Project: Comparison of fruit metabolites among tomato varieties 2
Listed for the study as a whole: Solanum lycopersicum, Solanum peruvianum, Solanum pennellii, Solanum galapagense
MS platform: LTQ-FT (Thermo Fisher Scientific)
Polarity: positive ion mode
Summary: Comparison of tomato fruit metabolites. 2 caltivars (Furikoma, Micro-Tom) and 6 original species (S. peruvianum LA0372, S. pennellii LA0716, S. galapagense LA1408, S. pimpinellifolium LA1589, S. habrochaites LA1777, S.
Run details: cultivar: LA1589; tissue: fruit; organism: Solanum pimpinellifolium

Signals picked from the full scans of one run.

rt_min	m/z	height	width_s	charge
15.31	446.129	9.7e3	6	-
15.33	171.076	1.5e4	6	-
15.33	1495.791	1.1e4	18	-
15.33	173.128	1.0e4	13	-
15.33	394.173	7.7e3	6	-
15.38	377.041	5.3e4	45	-
15.38	540.947	3.0e4	95	-
15.44	456.153	5.8e4	8	-
15.44	388.106	3.3e4	7	-
15.44	207.159	1.2e4	29	-
15.47	229.155	2.7e4	7	-
15.47	294.264	2.5e4	30	-
15.47	266.229	6.1e3	17	-
15.50	394.164	7.1e4	11	-
15.50	518.180	7.1e4	9	-
15.50	474.106	3.9e4	7	-
15.50	142.097	3.9e4	7	-
15.50	284.207	3.4e4	5	-
15.50	249.206	3.1e4	10	-
15.50	402.140	3.0e4	10	-
15.50	550.159	2.5e4	17	-
15.50	489.165	1.2e4	10	-
15.53	236.184	4.2e4	7	-
15.53	392.148	2.9e4	11	-
15.53	256.175	2.2e4	7	-
15.53	195.088	1.8e4	50	-
15.53	541.281	1.4e4	22	-
15.53	610.294	9.7e3	15	-
15.56	595.213	3.5e4	6	-
15.56	382.029	1.2e4	19	-
15.59	249.206	2.9e4	20	-
15.59	469.354	2.0e4	93	-
15.59	325.113	1.7e4	21	-
15.62	451.123	3.2e4	8	-
15.62	810.397	2.3e4	14	-
15.62	540.933	5.7e3	18	-
15.65	613.176	2.9e4	18	-
15.65	380.118	2.4e4	11	-
15.65	173.128	1.1e4	15	-
15.71	810.448	5.5e3	18	-
